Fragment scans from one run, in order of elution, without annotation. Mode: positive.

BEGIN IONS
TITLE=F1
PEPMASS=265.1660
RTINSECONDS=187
209.1152 100
107.0497 75
249.1485 70
221.1510 56
174.0308 53
153.0907 49
263.1209 49
110.1515 44
231.2148 44
137.0583 42
181.0699 42
181.1218 42
211.0549 41
247.1270 41
176.1250 39
225.1061 39
239.0963 39
263.1753 39
91.0480 37
177.1212 37
108.0208 36
163.1097 36
249.1200 36
98.9869 34
157.1095 34
176.0748 34
205.1521 34
208.0472 34
END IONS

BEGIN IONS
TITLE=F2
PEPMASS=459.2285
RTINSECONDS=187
457.2053 100
259.1203 72
156.0795 69
201.1054 69
215.1417 69
133.1034 67
234.0655 67
363.6710 64
443.2171 64
213.0934 62
295.1236 62
374.1770 62
379.2130 62
437.7504 62
444.2600 62
113.0712 59
177.1026 59
179.0741 59
264.0695 59
341.2578 59
352.1906 59
91.0499 56
196.9763 56
221.0791 56
223.1326 56
371.1469 56
131.0320 54
228.1202 54
END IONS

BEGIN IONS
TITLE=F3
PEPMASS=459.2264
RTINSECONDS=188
297.1278 100
246.1888 97
201.1479 77
457.2365 70
358.1562 68
407.2194 68
152.9972 65
183.1091 65
220.0928 65
272.1303 65
246.1139 63
317.1274 63
371.1639 63
271.1701 60
299.0993 60
309.2246 60
362.9283 60
438.1833 60
107.1464 57
155.1048 57
177.0709 57
191.1399 57
415.1731 57
110.0701 55
111.0779 55
127.0747 55
169.0957 55
185.1082 55
END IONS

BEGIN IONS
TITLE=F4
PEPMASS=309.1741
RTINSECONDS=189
291.1337 100
307.1513 19
292.1366 17
273.1185 7
209.1162 5
193.1211 4
217.1587 4
293.1382 4
239.1397 3
124.0815 3
193.0889 3
143.0703 3
201.0378 3
215.1417 3
128.0786 3
139.0347 3
161.1224 3
197.1229 3
206.1272 3
121.0425 3
125.0944 3
133.9707 3
239.1086 3
240.0504 3
257.1909 3
95.0486 2
109.0649 2
170.1081 2
END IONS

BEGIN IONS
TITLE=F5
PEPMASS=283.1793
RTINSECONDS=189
253.0846 100
225.0919 55
251.1259 49
227.1252 35
194.0432 28
127.0780 27
186.9495 25
224.1227 25
95.0719 24
145.0679 24
153.1276 24
160.1220 24
222.0824 24
121.0294 22
165.0648 22
189.1636 22
219.1381 22
209.1205 21
273.0889 21
135.0337 20
142.0116 20
153.0685 20
154.1208 20
194.0709 20
195.1694 20
223.0939 20
149.0583 19
164.8896 19
END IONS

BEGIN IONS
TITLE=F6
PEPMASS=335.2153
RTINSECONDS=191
149.0605 100
167.0695 95
300.1833 95
259.1736 85
181.0485 61
208.0873 61
225.1270 61
317.1486 61
110.0701 59
121.0272 59
163.1097 59
247.0818 59
263.1720 59
304.1720 59
319.1892 59
333.1586 59
147.1154 56
329.1072 56
105.0298 54
196.1149 54
223.1041 54
258.1290 54
267.0699 54
301.1418 54
303.0806 54
123.1163 51
253.1475 51
283.1455 51
END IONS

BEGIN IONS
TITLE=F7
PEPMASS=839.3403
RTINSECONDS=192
181.0494 100
151.0392 56
343.1040 43
313.0908 28
152.0393 27
182.0539 21
275.0941 19
295.0757 18
314.0943 17
836.4951 16
140.0459 16
293.0988 16
153.0511 14
185.0778 14
241.0672 12
283.0832 12
491.1499 12
527.1746 12
781.6990 11
311.1132 11
247.1287 10
155.0701 9
185.1352 9
199.0641 9
252.0920 9
295.1009 9
503.1526 9
836.4376 9
END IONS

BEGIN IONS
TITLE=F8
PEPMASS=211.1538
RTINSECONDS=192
149.0597 100
105.0328 65
150.0600 12
181.0860 8
95.0874 7
149.0948 7
163.1148 7
121.0644 6
149.0074 6
191.1053 6
194.1263 6
106.0377 6
156.0770 6
176.9836 6
196.1338 6
123.1164 6
125.0944 6
133.0265 6
175.1131 6
93.1162 6
109.0649 6
152.0775 6
192.2140 6
193.1635 6
99.0438 5
155.0503 5
161.0947 5
107.0867 5
END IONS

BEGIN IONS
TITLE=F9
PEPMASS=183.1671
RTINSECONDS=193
156.1380 100
181.0493 58
157.1406 21
153.0540 10
138.0307 9
154.0566 8
123.0052 8
170.0588 7
125.0577 7
164.0761 6
113.9758 6
125.9855 6
150.0772 6
115.0738 5
108.0725 5
142.0589 5
155.1419 5
171.0641 5
107.0826 5
111.1177 5
125.0944 5
139.0745 5
167.1081 5
121.1016 5
110.0326 4
137.0583 4
95.0118 4
127.0075 4
END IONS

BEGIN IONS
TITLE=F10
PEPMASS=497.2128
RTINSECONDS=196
151.0396 100
185.0813 50
313.0931 37
169.0514 30
337.1040 29
295.0791 15
154.0614 13
152.0414 10
153.0520 9
335.1844 8
495.2877 8
233.0773 7
289.1422 7
314.0962 7
149.0607 6
253.0702 6
338.1071 6
249.0516 5
186.0840 5
297.2143 5
219.1498 5
348.3947 5
453.2440 5
249.1423 5
331.0724 5
452.2583 5
125.0589 4
259.0691 4
END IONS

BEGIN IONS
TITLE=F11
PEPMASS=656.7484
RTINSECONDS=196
181.0497 100
343.1023 60
182.0497 19
385.2695 17
259.0915 16
199.0571 15
313.0895 14
323.0823 14
325.6679 12
195.0610 11
298.1234 11
526.9481 11
468.9125 11
477.9587 11
639.2495 11
123.0435 10
217.0796 10
317.0983 10
365.1341 10
447.1965 10
479.6903 10
494.2263 10
640.8290 10
253.0937 10
283.1389 10
321.1624 10
516.7737 10
527.5873 10
END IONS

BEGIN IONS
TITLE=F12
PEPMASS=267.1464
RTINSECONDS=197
265.1395 100
191.1048 73
197.1289 56
215.0279 36
179.0757 26
233.1510 26
244.1215 26
231.1029 25
181.1341 24
110.1097 23
249.1421 23
105.0349 22
157.0612 22
167.0695 22
129.0661 21
145.0439 21
147.0768 21
187.1099 21
206.1272 21
227.0553 21
251.1453 21
119.0145 20
251.0638 20
93.0691 19
105.0696 19
122.0882 19
123.0810 19
158.0855 19
END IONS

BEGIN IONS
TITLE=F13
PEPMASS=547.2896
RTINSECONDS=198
337.1024 100
338.1110 17
233.0730 15
386.1325 12
365.1330 11
181.1234 10
339.1172 10
383.1687 9
510.4740 9
243.0633 9
292.2239 9
164.0812 8
210.1258 8
351.6608 8
513.6910 8
527.5004 8
190.0643 8
337.1686 8
373.1084 8
462.6516 8
513.4973 8
133.0838 8
164.1143 8
187.0501 8
283.0518 8
283.2091 8
352.7019 8
362.1898 8
END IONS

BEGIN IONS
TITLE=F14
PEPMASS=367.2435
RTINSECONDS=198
365.1363 100
251.1244 55
365.1972 23
167.0698 21
123.0435 15
309.1662 13
185.1174 11
293.1336 11
223.0880 10
349.1850 9
252.1311 9
121.0383 8
321.0698 8
224.1018 7
350.1804 7
215.0949 7
109.0295 6
265.1335 6
205.0931 6
179.0847 6
271.1372 6
352.2241 6
105.0655 5
145.0558 5
314.7135 5
324.2234 5
116.0356 5
211.0607 5
END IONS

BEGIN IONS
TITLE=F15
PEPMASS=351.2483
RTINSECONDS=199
349.1579 100
333.2086 34
349.1993 33
192.0761 32
215.1095 29
250.1698 29
298.1851 29
293.1472 28
235.0917 27
182.1121 26
159.0870 25
185.1081 25
315.1369 25
252.7521 24
257.1205 24
273.1873 24
299.2539 24
335.1476 24
142.1561 23
201.1025 23
208.1446 23
223.1485 23
242.1249 23
295.0450 23
334.1255 23
206.0558 22
221.9757 22
241.0741 22
END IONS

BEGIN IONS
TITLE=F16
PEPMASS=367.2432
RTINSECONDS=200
365.1357 100
251.1253 39
365.1939 21
309.1734 13
293.1310 11
265.1446 9
210.0825 8
273.0789 7
121.0534 7
125.0654 6
167.1054 6
234.1295 6
171.0975 6
223.0931 6
247.1349 6
314.0683 6
346.9117 6
171.0689 6
223.1305 6
253.1284 6
130.9841 6
208.1044 6
349.2637 6
195.1018 5
243.0928 5
310.1718 5
271.0979 5
291.1600 5
END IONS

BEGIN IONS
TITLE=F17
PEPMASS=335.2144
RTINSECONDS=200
150.0595 100
221.0825 52
333.1656 52
237.1204 47
149.0584 44
319.1239 44
123.0082 42
151.0751 42
172.1186 41
229.0688 41
136.0824 38
184.0977 38
279.1249 38
299.1885 38
91.0536 36
105.0323 36
111.0820 36
155.0775 36
195.0909 36
229.2326 36
110.0680 34
121.0403 34
187.1153 34
211.0549 34
249.1425 34
276.1465 34
317.2335 34
221.0465 33
END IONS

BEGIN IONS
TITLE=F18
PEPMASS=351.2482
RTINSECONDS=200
349.1600 100
293.1356 82
191.1019 75
349.1938 62
235.0976 60
208.1189 57
194.0875 53
331.1920 53
333.2975 52
246.1170 47
313.1388 47
151.0737 45
153.0931 45
289.0985 45
164.1194 43
235.0369 43
291.0762 43
151.0971 42
297.1814 42
334.2098 42
166.0841 40
167.0284 40
213.0963 40
229.1604 40
238.0951 40
239.0625 40
172.0879 38
173.1296 38
END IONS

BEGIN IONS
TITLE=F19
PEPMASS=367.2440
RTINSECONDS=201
365.1354 100
365.1923 24
251.1261 21
309.1668 18
252.1246 9
349.1999 8
310.1714 7
332.8693 6
350.2343 6
163.1123 5
347.1934 5
238.1196 5
276.1234 5
291.0593 5
177.0497 5
253.1475 5
258.1514 5
266.1382 5
362.7161 5
282.0025 5
333.1305 5
224.1138 5
293.1293 5
293.2139 5
324.1017 5
331.1484 5
347.2230 5
351.1205 5
END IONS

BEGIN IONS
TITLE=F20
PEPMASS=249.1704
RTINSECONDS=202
247.1349 100
194.0515 58
147.0382 54
157.0646 51
187.1099 49
233.0643 49
123.0853 47
207.0531 47
247.1693 47
227.0793 46
160.0512 44
226.1185 44
165.0939 42
195.0721 42
232.0882 42
247.0905 40
117.0896 39
190.0945 39
191.1394 39
203.1010 39
125.0988 37
156.0421 37
159.0820 37
163.0818 37
195.1693 37
127.0769 35
149.9822 35
200.0831 35
END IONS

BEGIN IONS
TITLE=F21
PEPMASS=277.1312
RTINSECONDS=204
232.1711 100
211.0722 95
195.0304 71
181.0698 69
249.0986 69
199.0270 64
257.2416 62
107.0496 60
143.0869 57
173.0589 57
231.0545 57
258.9954 57
271.1176 57
172.0586 55
254.1481 52
97.0243 50
147.1153 50
201.0743 50
261.1823 50
137.0978 48
149.0971 48
169.0982 48
177.1264 48
186.0452 48
210.0710 48
221.1233 48
261.1341 48
125.1032 45
END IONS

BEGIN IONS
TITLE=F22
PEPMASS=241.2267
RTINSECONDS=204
123.1181 100
239.0886 89
225.1502 61
231.0803 61
207.1431 56
223.1258 55
125.0959 48
163.0788 48
233.1659 45
161.0895 42
221.1557 42
106.0378 40
183.0982 40
209.0692 40
219.1291 40
117.0638 39
135.1192 39
177.0523 39
195.0811 39
113.0944 37
119.0871 37
133.0998 37
178.0644 37
205.0552 37
227.1287 37
110.8935 35
111.0422 35
123.0834 35
END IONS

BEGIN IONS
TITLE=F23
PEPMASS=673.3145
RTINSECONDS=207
181.0491 100
343.1007 35
331.1540 19
199.0603 12
153.0524 9
343.1518 8
325.0977 8
421.1560 8
182.0519 7
344.1046 6
332.1534 6
140.0468 5
313.0912 4
137.0574 4
184.0707 4
241.0737 4
344.1503 4
355.1442 4
313.1387 3
314.0946 3
287.1293 3
121.0643 3
151.0402 3
316.1648 3
656.2384 3
365.1248 3
385.1600 3
326.0962 3
END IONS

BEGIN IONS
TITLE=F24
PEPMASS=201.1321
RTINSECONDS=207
111.0444 100
129.0552 59
101.0599 43
139.1116 21
121.1013 14
185.1194 14
183.1030 9
112.0459 8
137.0968 8
155.1086 7
167.1092 7
165.0923 6
147.0650 5
149.0934 5
111.1157 5
131.0592 4
130.0593 4
102.0640 4
184.1078 4
165.0249 3
103.0402 3
149.0704 3
186.1212 3
100.9909 3
106.0726 3
113.0501 3
109.0607 3
123.0413 3
END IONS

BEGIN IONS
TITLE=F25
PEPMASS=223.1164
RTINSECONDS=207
161.0964 100
133.1049 91
139.1171 64
148.1179 64
189.0952 61
151.1120 59
160.0565 59
168.8888 59
210.1085 59
91.0555 57
111.1177 57
121.0665 57
147.1075 57
163.1122 57
185.0405 57
212.9395 57
105.0684 55
117.0724 55
125.0565 55
143.0774 52
172.0247 52
185.0675 52
207.1007 52
99.0066 50
105.0308 50
139.0754 50
159.0795 50
171.0793 50
END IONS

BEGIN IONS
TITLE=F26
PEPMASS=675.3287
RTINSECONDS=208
151.0391 100
313.0931 58
365.1356 20
181.0490 15
169.0487 14
337.1078 12
117.0702 10
137.0593 10
335.1765 10
328.1692 10
363.1820 9
314.0957 8
475.1720 8
609.3588 8
277.0688 7
345.1746 7
664.7246 7
316.1472 7
575.8481 7
344.1659 7
542.1873 7
138.0611 6
139.0909 6
288.1729 6
511.9711 6
667.3930 6
169.0232 6
232.1105 6
END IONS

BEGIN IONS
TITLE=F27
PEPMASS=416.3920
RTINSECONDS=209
98.0953 100
314.1353 84
327.1694 79
348.4022 76
185.0107 74
324.1948 74
137.1002 71
147.1178 71
107.0895 68
222.0409 68
247.1693 68
110.8851 66
152.0371 66
183.0974 66
315.1414 66
175.0684 63
265.1433 63
300.1868 63
397.2529 63
143.0750 61
156.0744 61
269.1568 61
333.6533 61
122.0333 58
129.0525 58
135.0475 58
221.0820 58
285.1868 58
END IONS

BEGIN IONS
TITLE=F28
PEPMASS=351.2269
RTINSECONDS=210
349.1961 100
315.1914 82
297.1818 57
171.0669 56
181.1321 50
225.1142 46
197.0962 40
316.1966 39
139.0393 32
217.1213 30
195.0915 29
279.1759 28
128.0605 27
155.0336 27
196.1176 26
220.1014 22
151.0970 21
203.1129 21
329.1792 21
106.0747 20
147.0711 20
147.0984 20
174.1330 20
213.1339 20
117.0143 19
120.0797 19
162.0271 19
217.0531 19
END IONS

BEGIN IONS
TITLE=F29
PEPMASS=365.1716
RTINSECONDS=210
363.1776 100
167.0720 42
153.0856 41
333.2102 41
277.1286 40
105.0695 38
120.0862 35
201.0926 35
151.1117 32
202.1047 32
267.1445 32
329.2046 32
106.0685 31
121.0643 29
144.0971 29
155.0130 29
159.0519 29
243.0477 29
351.2432 29
123.0589 28
133.0654 28
200.1056 28
219.1349 28
309.2313 28
351.1016 28
150.0454 27
177.1290 27
206.1157 27
END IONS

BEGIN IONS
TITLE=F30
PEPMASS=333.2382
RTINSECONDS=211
149.0600 100
315.1931 61
297.1835 35
105.0326 31
150.0615 26
128.0633 23
116.0612 21
201.1245 21
278.1855 19
105.0694 18
157.0671 17
279.1724 15
280.1801 15
149.0939 14
255.1391 14
316.1962 14
201.0897 13
213.1264 13
253.1442 13
130.0740 12
199.1364 12
298.1955 12
115.0494 11
167.1105 11
269.1880 11
131.0841 11
181.1019 11
183.1158 11
END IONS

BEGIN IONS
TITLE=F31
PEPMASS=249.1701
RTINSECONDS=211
147.1201 100
212.0799 96
176.0114 93
199.0354 93
172.0585 86
85.0101 79
127.0701 79
180.0226 79
215.0850 79
221.9845 79
120.0949 76
165.0427 76
183.0900 76
245.0916 76
117.0680 72
119.0491 72
213.1111 72
184.9971 69
185.1161 69
197.0098 69
205.0437 69
205.1064 69
203.0131 66
233.0626 66
247.0898 62
215.1428 59
END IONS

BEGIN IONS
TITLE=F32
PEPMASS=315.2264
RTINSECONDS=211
149.0601 100
105.0330 32
150.0645 16
281.1738 15
297.1958 14
133.0608 14
295.1837 13
213.1277 13
263.1642 13
161.9917 10
196.0953 10
188.0717 9
295.1115 9
264.1101 9
99.0451 9
118.9819 9
205.0978 9
153.0512 8
153.0881 8
154.1009 8
193.0777 8
194.0680 8
228.1230 8
236.1324 8
123.1185 8
137.1327 8
157.0845 8
195.1053 8
END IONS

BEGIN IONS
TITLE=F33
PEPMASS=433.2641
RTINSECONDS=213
307.1685 100
107.0496 39
361.1813 27
131.0491 22
187.1109 19
308.1732 18
349.1831 12
147.0808 9
213.1277 8
144.0555 6
197.0918 6
173.0948 6
362.1848 6
189.1243 6
431.2039 6
363.1880 6
157.0653 5
283.1702 5
379.1969 5
185.0973 5
417.2126 5
129.0698 5
245.1376 5
159.0815 5
233.0790 5
433.2608 5
419.2097 5
333.1801 4
END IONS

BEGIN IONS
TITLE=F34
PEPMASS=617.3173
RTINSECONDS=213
614.7493 100
438.5202 40
284.1736 39
107.0495 37
122.0245 37
343.6973 35
188.0985 34
189.1225 34
227.1182 34
481.7654 34
211.0751 33
472.1688 33
125.0143 32
129.1022 32
389.0291 32
128.9893 30
254.1450 30
508.7100 30
614.1340 30
159.0820 29
234.1354 29
289.1052 29
338.1077 29
491.7099 29
495.3009 29
511.3054 29
614.8092 29
109.0648 28
END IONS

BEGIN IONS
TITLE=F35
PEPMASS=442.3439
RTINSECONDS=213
129.0927 100
147.0999 89
233.0787 65
425.2773 58
133.0861 56
234.0787 53
103.0736 44
210.0826 41
271.1667 41
287.2083 41
285.0927 39
318.1210 39
413.1537 39
167.1055 38
270.1723 38
305.1472 38
434.6897 38
122.0443 36
148.1134 36
283.1522 36
283.1756 36
317.1203 36
390.1829 36
398.2839 36
410.2127 36
177.1185 35
191.1278 35
221.1307 35
END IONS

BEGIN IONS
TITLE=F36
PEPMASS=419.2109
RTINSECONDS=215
205.0862 100
217.0856 45
265.1077 35
247.0962 35
235.0949 29
145.0646 23
173.0610 23
190.0643 23
401.1617 23
330.1075 22
351.1189 21
371.1469 20
167.0694 20
206.0892 18
117.0679 18
218.0872 16
115.0535 15
331.1117 14
203.0711 14
156.0581 13
191.0618 13
383.1503 13
155.0568 10
387.1487 10
128.0593 9
202.0637 9
209.0811 9
294.0901 9
END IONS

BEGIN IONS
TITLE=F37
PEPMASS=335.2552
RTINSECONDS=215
149.0569 100
317.2129 100
150.0602 87
299.1982 74
333.1953 70
105.0335 65
151.1043 52
115.0566 50
213.1265 48
242.0568 48
181.0430 46
95.0136 44
127.0746 44
205.1178 44
209.1325 44
213.1571 44
223.0790 44
325.6641 44
91.0555 43
207.0559 43
232.1407 43
260.1774 43
268.8208 43
283.1889 43
293.2171 43
301.1002 43
111.0107 41
133.9959 41
END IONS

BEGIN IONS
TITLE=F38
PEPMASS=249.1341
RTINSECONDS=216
119.0861 100
219.0998 66
147.0431 60
173.0973 58
196.0848 58
96.0924 56
126.0391 56
207.0761 56
126.9560 54
145.1062 54
186.0756 54
207.1019 54
231.1725 52
175.0842 50
227.0914 50
135.1192 48
154.0616 48
231.1121 48
244.0347 48
187.0393 46
209.1154 46
223.0911 46
129.0684 44
163.1402 44
165.0914 44
189.1308 44
192.0018 44
233.1296 44
END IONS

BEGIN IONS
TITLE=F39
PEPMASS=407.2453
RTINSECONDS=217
249.1121 100
251.1276 96
405.1846 66
327.1912 56
105.0778 41
290.1137 41
330.6927 40
404.1346 40
137.0327 38
189.0433 37
370.1648 37
114.1033 35
135.1146 35
172.9597 35
244.2273 35
266.0929 35
304.0576 35
371.0873 35
379.7166 35
123.0440 34
161.0568 34
184.0520 34
233.1174 34
93.0702 32
118.0485 32
185.1109 32
279.1982 32
329.1723 32
END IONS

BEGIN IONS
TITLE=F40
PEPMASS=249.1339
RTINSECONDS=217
161.0955 100
169.1229 58
181.0753 56
213.0819 56
233.1509 56
169.0647 54
176.0617 54
220.0958 52
101.0190 50
118.0685 48
128.0674 48
133.0999 48
109.0628 46
207.1363 46
211.0868 46
215.0208 46
192.1149 44
203.1437 44
206.0874 44
114.9630 42
198.0187 40
153.0832 31
END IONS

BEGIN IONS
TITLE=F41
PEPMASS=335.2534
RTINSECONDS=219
317.2153 100
299.2035 78
281.1872 75
150.0676 62
106.0359 56
275.1596 53
183.0714 49
333.1674 48
315.1956 47
213.1283 42
221.1205 40
166.1200 37
188.1177 37
121.0251 36
206.0759 36
318.6945 36
146.1043 34
181.0164 34
191.1460 34
217.1559 34
144.0590 33
155.0954 33
203.8726 33
207.8179 33
125.0922 32
131.0821 32
137.0610 32
201.1281 32
END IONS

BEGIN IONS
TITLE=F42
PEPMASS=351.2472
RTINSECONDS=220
349.1968 100
315.1895 38
349.2513 36
255.0873 26
153.0882 23
271.1688 22
341.1807 22
196.0397 21
319.0955 21
333.1983 21
130.1617 21
305.6754 21
147.0117 20
141.8244 19
297.1869 18
306.1762 18
125.0566 17
193.1579 17
249.1489 17
263.1269 17
146.0297 17
151.1020 17
191.1047 17
215.1008 17
82.0698 16
174.1199 16
213.1108 16
237.0420 16
END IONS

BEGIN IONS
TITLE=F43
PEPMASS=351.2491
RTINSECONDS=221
349.2000 100
349.1606 59
195.1033 37
109.0655 28
317.2074 28
166.1020 25
315.1975 24
349.2638 22
259.1676 21
126.0301 20
99.0403 19
133.1010 19
272.1419 19
167.0721 19
203.1776 19
212.1525 19
223.1266 18
287.2387 18
333.2144 18
127.1061 17
139.0699 17
195.0290 17
314.6995 17
333.1269 17
336.2370 17
97.0655 16
151.0311 16
165.0224 16
END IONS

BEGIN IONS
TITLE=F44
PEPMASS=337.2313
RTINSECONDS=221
335.1833 100
321.1732 44
115.0781 32
229.1183 29
290.1780 29
317.1132 26
141.0842 25
244.0936 25
303.2087 25
95.0564 24
123.0789 24
135.0869 24
179.0694 24
184.0762 24
217.0562 24
301.1660 24
302.1779 24
319.1950 24
141.1315 23
157.0821 23
186.0968 23
217.1235 23
125.0299 22
196.0954 22
224.1525 22
279.1848 22
281.2050 22
152.0844 21
END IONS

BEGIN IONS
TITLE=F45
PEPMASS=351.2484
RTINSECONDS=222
349.1963 100
349.1579 51
195.0999 38
331.1991 31
123.0906 24
321.1340 23
265.1498 23
333.2431 23
267.1513 22
301.1488 22
227.1902 21
251.1679 21
157.0996 20
174.1016 20
299.2093 20
348.7030 20
133.0632 19
199.1562 19
224.0811 19
243.2060 19
306.2597 19
106.0338 18
121.0644 18
151.0482 18
177.1212 18
179.1407 18
263.0850 18
316.2251 18
END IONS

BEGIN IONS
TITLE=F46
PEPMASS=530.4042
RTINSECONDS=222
514.3552 100
217.0918 98
513.3353 80
249.0801 73
409.0861 73
146.9611 68
226.1036 66
227.0104 66
130.1005 61
132.0742 61
147.1044 61
321.1376 61
359.1389 61
493.3105 61
133.0884 59
139.0769 59
143.1084 59
150.1186 59
209.1097 59
218.0797 59
254.1799 59
282.1495 59
348.1351 59
351.1056 59
177.0471 56
215.0688 56
291.1577 56
358.1975 56
END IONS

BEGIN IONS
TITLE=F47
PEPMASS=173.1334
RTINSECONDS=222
155.1063 100
137.0947 32
119.0854 31
95.0864 22
156.1102 15
127.1111 12
128.1169 12
93.0694 10
109.1009 8
113.0600 8
145.0631 7
91.0556 7
124.9877 5
171.0991 5
158.0580 5
99.0403 5
107.0840 5
131.9326 5
148.0478 5
96.0905 4
120.0906 4
138.0728 4
155.0492 4
110.1035 4
132.0056 4
155.0008 4
101.0593 4
115.0546 4
END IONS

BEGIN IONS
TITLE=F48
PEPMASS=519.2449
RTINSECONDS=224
183.0955 100
97.0655 97
341.0985 85
360.1569 80
238.1257 78
498.5024 78
517.2902 78
155.8634 75
503.2179 68
516.3173 68
257.1046 65
441.1849 65
489.1560 63
135.1169 60
498.6031 60
125.9966 58
257.0759 58
265.1420 58
477.1548 58
155.0354 55
223.0969 55
293.1355 55
317.1663 55
427.2023 55
106.0645 53
134.0512 53
207.1015 53
309.3084 53
END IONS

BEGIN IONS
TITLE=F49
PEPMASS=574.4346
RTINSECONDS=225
365.1373 100
189.1061 62
147.1015 49
337.1025 41
227.1812 37
235.1659 37
262.1143 34
231.1012 33
252.1519 33
501.3240 33
558.3610 33
103.0760 32
117.0896 32
174.1226 32
293.2172 32
423.2170 32
471.2188 32
163.0691 30
265.1530 30
274.9715 30
296.2039 30
130.0891 29
214.1337 29
217.1147 29
386.1480 29
402.1462 29
405.1543 29
488.5801 29
END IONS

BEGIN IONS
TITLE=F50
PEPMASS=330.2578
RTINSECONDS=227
149.0603 100
105.0321 40
295.1898 33
209.1191 18
303.1324 14
235.2106 12
238.0980 10
241.1750 10
124.0801 9
153.0488 9
214.7538 9
91.0593 9
135.0798 9
153.0660 9
255.1126 9
171.1079 9
217.0795 9
293.2001 9
297.1601 9
123.1185 8
157.0596 8
227.1211 8
234.1475 8
327.1441 8
145.0462 8
151.1092 8
185.0404 8
210.1243 8
END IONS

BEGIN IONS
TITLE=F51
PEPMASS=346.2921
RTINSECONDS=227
311.2220 100
293.2068 54
211.1701 42
275.2027 41
149.0974 28
163.0761 25
310.2333 25
253.1739 21
212.1755 20
164.0817 20
185.1153 18
193.1591 16
326.2347 15
155.1051 14
183.0987 14
291.1966 14
107.0836 13
127.0747 13
209.1543 13
309.2063 13
313.2219 13
240.1643 13
105.0339 12
269.1327 12
292.2116 12
312.2341 12
291.1576 11
139.1124 10
END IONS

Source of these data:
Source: Homo sapiens
Instrument: maXis
Material: skin swab
Project: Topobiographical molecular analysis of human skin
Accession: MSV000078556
